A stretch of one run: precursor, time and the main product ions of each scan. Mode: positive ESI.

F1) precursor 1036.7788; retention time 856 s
535.5289 (100), 534.5255 (65), 777.7532 (15), 517.5167 (5), 553.5378 (4), 776.7543 (2), 471.4262 (2), 544.2261 (2), 239.1134 (2), 274.9712 (2), 647.4855 (2), 303.0210 (2), 429.2393 (2), 146.0190 (1), 119.9873 (1)

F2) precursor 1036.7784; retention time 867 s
534.5254 (100), 776.7494 (6), 552.5363 (4), 516.5144 (4), 576.9957 (2), 398.3773 (2), 428.4784 (2), 642.9572 (2), 359.7344 (2), 401.2668 (2), 212.0221 (2), 212.1698 (2), 467.8960 (2), 219.1966 (2), 131.1132 (1)

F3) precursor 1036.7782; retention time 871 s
535.5290 (100), 534.5255 (55), 777.7535 (13), 517.5187 (5), 569.6963 (4), 452.0106 (4), 410.8459 (4), 548.8928 (4), 824.5123 (3), 713.9700 (3), 242.7881 (3), 262.7992 (3), 173.0486 (3), 124.0809 (2), 125.9779 (2), 118.9402 (2), 115.1546 (2), 110.0967 (2), 100.0024 (2)

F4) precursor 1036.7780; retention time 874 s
534.5253 (100), 776.7495 (11), 552.5369 (4), 516.5159 (3), 254.7412 (1), 606.0731 (1), 167.1862 (1), 195.1245 (1)

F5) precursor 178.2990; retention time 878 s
134.0965 (100), 149.1200 (46), 163.1358 (19), 121.0886 (12), 135.1043 (10), 158.8018 (5), 90.9631 (5)

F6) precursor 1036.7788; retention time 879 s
534.5256 (100), 776.7504 (14), 552.5378 (5), 516.5145 (5), 548.5419 (4), 703.8542 (3), 264.1949 (3), 835.4620 (3), 342.7648 (3), 650.8945 (3), 266.2841 (2), 535.0566 (2)

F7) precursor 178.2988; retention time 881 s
134.0965 (100), 149.1200 (57), 163.1356 (19), 121.0885 (14), 135.1043 (6), 162.1279 (5), 120.0810 (5), 148.1122 (5), 130.0869 (4), 111.1219 (4)

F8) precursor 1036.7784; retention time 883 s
534.5253 (100), 776.7490 (11), 516.5157 (3), 552.5339 (3), 788.0842 (3), 616.3971 (3), 639.7048 (3), 543.1270 (3), 548.5423 (3), 269.9520 (3), 185.0874 (2), 153.8186 (2), 277.1584 (2), 192.9609 (2), 152.1163 (2), 144.0082 (2)

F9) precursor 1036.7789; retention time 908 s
534.5253 (100), 776.7512 (18), 290.8969 (2), 648.5573 (2), 762.7219 (2), 170.1461 (2), 140.8753 (2), 153.0049 (2), 139.9113 (2), 127.0473 (2), 143.9550 (2), 118.1593 (1), 102.1197 (1)

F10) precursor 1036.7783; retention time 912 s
534.5256 (100), 776.7507 (15), 516.5139 (3), 552.5359 (2), 237.9943 (2), 562.0590 (2), 275.2371 (2), 616.7106 (2), 653.8018 (2), 254.9206 (2), 362.6702 (2), 254.1029 (1), 217.7521 (1), 128.1264 (1), 110.0667 (1)

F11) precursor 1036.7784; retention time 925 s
534.5251 (100), 776.7499 (13), 516.5142 (3), 552.5352 (3), 534.5921 (2), 322.8243 (2), 310.6825 (2), 384.3743 (1), 393.7289 (1), 143.8707 (1), 131.9648 (1), 153.1805 (1)

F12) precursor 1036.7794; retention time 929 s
534.5247 (100), 776.7480 (15), 534.4818 (5), 534.5941 (4), 505.0666 (4), 293.7711 (4), 842.0358 (4), 393.6933 (4), 1015.9778 (4), 469.2721 (4), 248.8789 (3), 287.6989 (3), 162.1964 (3), 131.9439 (3), 131.9123 (2), 114.9796 (2), 107.0493 (2)

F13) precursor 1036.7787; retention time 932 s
534.5253 (100), 776.7491 (16), 552.5331 (3), 632.8091 (2), 564.0856 (2), 420.1773 (2), 312.7040 (2), 152.9040 (2), 149.9600 (1), 128.0152 (1), 120.9905 (1), 105.0473 (1)

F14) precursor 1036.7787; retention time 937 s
534.5251 (100), 776.7504 (14), 552.5369 (4), 516.5164 (3), 903.2706 (3), 992.1506 (3), 836.4330 (2), 344.9868 (2), 459.2494 (2), 761.0703 (2), 136.1336 (2), 131.9975 (2), 120.9669 (2), 124.0095 (1)

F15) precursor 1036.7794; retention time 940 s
534.5253 (100), 776.7502 (24), 400.0191 (4), 862.7667 (4), 687.9279 (4), 285.7516 (3), 113.1505 (3), 184.0576 (3), 163.1466 (3), 117.9176 (2)

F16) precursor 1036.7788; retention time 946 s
534.5251 (100), 776.7492 (11), 552.5397 (4), 750.0710 (3), 524.7839 (3), 311.0066 (3), 876.8478 (3), 870.6646 (3), 653.0940 (3), 448.2414 (2), 516.5135 (2), 382.8499 (2), 221.7632 (2), 309.2789 (2), 330.8678 (2), 176.1359 (2)

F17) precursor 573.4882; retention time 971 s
573.4882 (100), 95.0856 (11), 81.0698 (10), 121.1012 (6), 79.0542 (5), 109.1009 (5), 182.2324 (5), 450.1222 (5), 410.2141 (5), 140.1699 (4), 447.0058 (4), 204.0950 (4), 306.7707 (4), 280.8151 (4), 73.9784 (4), 183.9411 (4), 529.4488 (4), 181.9076 (4)

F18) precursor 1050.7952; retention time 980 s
548.5413 (100), 790.7649 (19), 566.5518 (4), 534.5242 (4), 488.8546 (3), 844.4532 (3), 580.5411 (3), 310.0172 (3), 416.4203 (3), 879.6564 (3), 944.0513 (2), 644.1908 (2), 455.7887 (2), 295.3016 (2), 201.9111 (2), 171.0513 (2), 125.9599 (2)

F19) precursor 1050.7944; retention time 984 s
548.5414 (100), 790.7665 (11), 566.5534 (5), 530.5302 (3), 485.0798 (2), 363.9700 (2), 268.2634 (2), 318.9095 (2), 441.2614 (2), 801.3048 (2), 607.6794 (2), 308.7266 (2), 293.6874 (2), 253.2527 (1), 137.9562 (1), 140.0337 (1), 120.0965 (1)

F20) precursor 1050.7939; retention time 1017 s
548.5410 (100), 790.7665 (14), 296.7383 (3), 436.9671 (3), 330.3076 (3), 214.8763 (3), 467.9126 (3), 130.0936 (2), 102.9248 (2), 113.0325 (2)

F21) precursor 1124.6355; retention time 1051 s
926.4996 (100), 1124.6338 (64), 781.4614 (48), 583.3245 (32), 455.2657 (16), 342.1821 (15), 217.1337 (13), 472.2920 (10), 245.1287 (10), 120.0807 (10), 427.2708 (9), 827.4267 (6), 654.3980 (6), 555.3289 (6), 344.1819 (6), 682.3932 (5), 454.2304 (5), 486.2722 (5), 126.0549 (4), 880.5304 (4), 358.2128 (3), 653.4005 (3), 753.4671 (3), 195.1127 (3), 909.4574 (3), 1107.5298 (3), 489.5621 (3), 314.1855 (3), 554.3369 (2), 382.0267 (2), 209.0927 (2), 509.5084 (2), 306.1437 (2), 618.8049 (2), 243.2010 (2), 294.8686 (2)

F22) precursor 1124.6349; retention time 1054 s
926.4976 (100), 781.4588 (39), 1124.6334 (38), 583.3243 (28), 455.2644 (20), 536.2173 (14), 342.1819 (14), 553.0283 (14), 512.3990 (12), 231.9257 (12), 511.4474 (12), 251.8457 (11), 192.1124 (11), 120.0812 (11), 162.0335 (10), 115.8577 (7)

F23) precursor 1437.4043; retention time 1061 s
1430.0831 (100), 1435.4044 (83), 1434.5413 (58), 1432.3210 (56), 1299.3135 (47), 1412.2053 (46), 1174.7921 (46), 1090.2462 (46), 1327.5143 (45), 1432.4938 (44), 1437.4084 (41), 1424.3167 (41), 1435.6947 (40), 1430.2648 (37), 330.7658 (36), 966.9989 (35), 243.0194 (35), 627.4457 (35), 797.8453 (34), 779.9320 (33), 263.2436 (33), 285.7585 (33), 320.2542 (32), 165.9507 (28), 139.1287 (26), 160.0536 (26), 124.9611 (23), 128.9334 (20)

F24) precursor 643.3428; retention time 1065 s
643.3418 (100), 235.1191 (15), 546.2886 (13), 110.0713 (9), 294.1668 (8), 249.1459 (6), 500.2844 (6), 384.7578 (5), 553.3457 (5), 148.9876 (5), 135.9521 (5), 274.8277 (5), 154.0426 (5), 95.9292 (5), 143.1153 (5)

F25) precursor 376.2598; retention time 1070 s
376.2591 (100), 302.1867 (12), 293.1853 (8), 167.9705 (5), 176.1228 (5), 132.1033 (5), 67.8877 (4)

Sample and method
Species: Bifidobacterium longum
Mass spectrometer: Orbitrap Fusion Lumos
Preparation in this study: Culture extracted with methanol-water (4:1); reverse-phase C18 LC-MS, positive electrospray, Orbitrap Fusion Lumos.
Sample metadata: time: 8 hours; material: culture; extract: methanol-water (4:1); treatment: cholic acid and deoxycholic acid without GR-7; method: C18 reverse phase, positive ESI, Orbitrap Fusion Lumos
Project: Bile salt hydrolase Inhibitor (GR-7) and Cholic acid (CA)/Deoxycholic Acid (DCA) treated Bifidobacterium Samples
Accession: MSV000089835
